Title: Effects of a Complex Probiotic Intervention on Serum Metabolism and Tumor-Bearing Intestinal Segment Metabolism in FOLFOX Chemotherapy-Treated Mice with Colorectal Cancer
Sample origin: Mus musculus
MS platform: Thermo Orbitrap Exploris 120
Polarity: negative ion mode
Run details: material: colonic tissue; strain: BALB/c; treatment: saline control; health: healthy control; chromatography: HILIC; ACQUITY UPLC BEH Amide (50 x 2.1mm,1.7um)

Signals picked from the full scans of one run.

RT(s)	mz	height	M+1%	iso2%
31	312.253	1.7e5	-	-
31	120.979	1.7e5	-	-
32	400.995	1.4e6	-	-
32	288.928	1.3e6	14	-
32	177.040	1.3e6	-	-
32	381.263	5.1e5	-	-
32	606.980	4.7e5	-	-
32	122.970	4.6e5	-	-
32	257.027	4.5e5	-	-
32	413.162	4.2e5	-	-
32	612.988	3.6e5	-	-
32	214.995	3.5e5	-	-
32	130.087	3.3e5	-	-
32	273.001	3.1e5	-	-
32	168.102	2.8e5	-	-
32	591.006	2.4e5	-	-
32	330.996	2.4e5	-	-
32	137.024	2.1e5	-	-
32	1162.587	1.7e5	-	-
32	199.022	8.8e5	-	-
32	296.007	7.1e5	-	-
32	315.253	6.8e5	-	-
32	143.991	2.9e5	-	-
32	207.050	2.7e5	-	-
32	941.562	1.8e5	-	-
32	175.024	1.7e5	-	-
33	187.133	6.7e5	-	-
33	251.999	5.6e5	-	-
33	217.002	4.5e5	-	-
33	201.025	4.4e5	-	-
33	122.969	3.9e5	-	-
33	994.562	3.1e5	-	-
33	531.298	2.3e5	-	-
33	563.266	2.0e5	-	-
34	254.014	1.3e6	-	-
34	132.074	9.1e5	-	-
34	137.986	8.6e5	-	-
34	399.183	6.2e5	-	-
34	185.117	3.8e5	-	-
34	391.211	3.6e5	-	-
34	440.227	3.5e5	-	-
34	397.167	3.1e5	-	-
34	565.282	3.0e5	-	-
34	156.066	2.6e5	-	-
34	669.286	2.5e5	-	-
34	130.058	2.0e5	-	-
34	713.255	1.9e5	-	-
34	248.079	7.6e5	-	-
34	193.022	5.7e5	-	-
34	457.330	4.8e5	-	-
34	187.097	2.4e5	-	-
34	243.008	1.9e5	-	-
34	130.014	1.3e5	-	-
35	194.048	1.3e6	-	-
35	848.578	1.1e6	51	-
35	998.593	9.1e5	53	-
35	918.591	8.3e5	54	-
35	101.024	5.7e5	-	-
35	147.011	5.7e5	-	-
35	827.553	4.1e5	-	-
35	490.292	3.8e5	-	-
35	916.577	3.8e5	-	-
35	270.206	3.7e5	-	-
35	962.537	3.2e5	-	-
35	286.092	2.7e5	-	-
35	1022.592	2.4e5	-	-
35	464.276	2.0e5	-	-
35	114.056	1.9e5	-	-
35	304.102	1.9e5	-	-
35	964.554	1.6e5	-	-
35	516.307	1.5e5	-	-
35	369.227	1.3e5	-	-
36	871.575	1.3e6	44	16
36	850.594	1.2e6	50	-
36	890.589	1.2e6	49	-
36	145.086	7.6e5	-	-
36	173.117	4.3e5	-	-
36	255.123	4.1e5	-	-
36	499.244	3.9e5	-	-
36	798.540	3.5e5	-	-
36	533.323	2.4e5	-	-
36	524.275	2.3e5	-	-
36	522.259	1.9e5	-	-
36	83.170	1.3e6	-	-
36	241.082	8.9e5	-	-
36	896.637	7.7e5	49	-
36	939.568	7.5e5	-	-
36	83.281	6.1e5	-	-
36	199.133	6.1e5	-	-
36	938.538	6.0e5	-	-
36	355.248	5.8e5	-	-
36	85.837	5.5e5	-	-
36	760.526	5.2e5	70	-
36	854.586	4.4e5	69	-
36	96.512	4.1e5	-	-
36	810.505	4.0e5	74	-
36	301.103	3.8e5	-	-
36	954.567	3.5e5	-	-
36	928.552	3.4e5	-	-
36	145.050	2.8e5	-	-
36	867.548	2.6e5	-	-
36	963.568	2.4e5	-	-
36	85.948	2.4e5	-	-
36	862.555	2.3e5	-	-
36	86.061	2.3e5	-	-
36	182.009	2.2e5	-	-
36	201.112	2.0e5	-	-
36	497.248	1.9e5	-	-
36	282.062	1.8e5	-	-
36	435.250	1.7e5	-	-
36	641.088	1.4e5	-	-
36	239.128	1.2e5	-	-
37	843.547	1.5e6	-	-
37	82.946	1.3e6	-	-
37	557.286	1.2e6	30	-
37	736.525	1.1e6	53	-
37	523.244	8.5e5	31	-
37	93.398	8.3e5	-	-
37	180.015	8.2e5	-	-
37	559.302	7.9e5	22	-
37	80.391	6.9e5	-	-
37	937.554	5.8e5	-	-
37	142.060	5.7e5	-	-
37	744.494	5.7e5	58	-
37	83.058	5.5e5	-	-
37	732.494	5.5e5	42	-
37	734.510	4.9e5	63	-
37	83.394	4.5e5	-	-
37	165.055	4.2e5	-	-
37	93.509	4.1e5	-	-
37	285.062	3.6e5	-	-
37	826.555	3.6e5	-	-
37	1100.750	2.7e5	-	-
37	227.128	2.7e5	-	-
37	83.505	2.2e5	-	-
37	183.102	2.0e5	-	-
37	169.086	1.6e5	-	-
38	155.020	1.2e6	-	-
38	166.050	1.0e6	-	-
38	786.504	9.0e5	46	-
38	913.553	8.2e5	52	28
38	422.325	8.0e5	-	-
38	708.494	7.2e5	48	-
38	109.040	4.5e5	-	-
38	132.048	4.3e5	-	-
38	955.566	4.2e5	39	-
38	718.479	3.6e5	-	-
38	941.583	3.3e5	68	-
38	896.524	3.2e5	-	-
38	911.535	3.1e5	-	-
38	1074.733	2.9e5	60	-
38	233.117	2.5e5	-	-
38	321.090	2.4e5	-	-
38	800.578	2.3e5	-	-
38	93.622	2.2e5	-	-
38	242.056	2.0e5	-	-
38	209.012	1.7e5	-	-
38	458.266	1.6e5	-	-
38	276.028	1.5e5	-	-
38	525.258	1.5e5	-	-
38	512.266	1.4e6	28	-
38	533.286	7.6e5	36	-
38	794.571	7.5e5	59	-
38	694.479	6.5e5	41	-
38	802.597	5.7e5	50	-
38	812.544	4.4e5	59	-
38	85.171	3.9e5	-	-
38	401.238	3.4e5	-	-
38	493.292	3.3e5	-	-
38	339.056	3.0e5	-	-
38	696.494	3.0e5	-	-
38	84.947	3.0e5	-	-
38	535.302	2.9e5	-	-
38	84.723	2.6e5	-	-
38	785.506	2.4e5	-	-
38	127.112	2.3e5	-	-
38	953.549	2.3e5	-	-
38	202.090	2.2e5	-	-
38	492.271	2.1e5	-	-
38	85.283	1.7e5	-	-
38	125.097	1.6e5	-	-
38	96.009	1.2e5	-	-
39	698.510	1.3e6	43	-
39	736.489	1.2e6	42	-
39	804.610	1.0e6	51	-
39	760.488	4.7e5	46	-
39	467.276	3.6e5	-	-
39	830.585	3.2e5	-	-
39	257.138	2.7e5	-	-
39	527.275	2.7e5	-	-
39	478.263	2.6e5	-	-
39	832.603	2.5e5	-	-
39	189.112	2.2e5	-	-
39	103.003	2.2e5	-	-
39	828.566	1.9e5	-	-
39	475.244	1.8e5	-	-
39	462.261	1.5e5	-	-
40	814.557	1.4e6	51	-
40	672.495	6.2e5	-	-
40	315.195	5.7e5	28	-
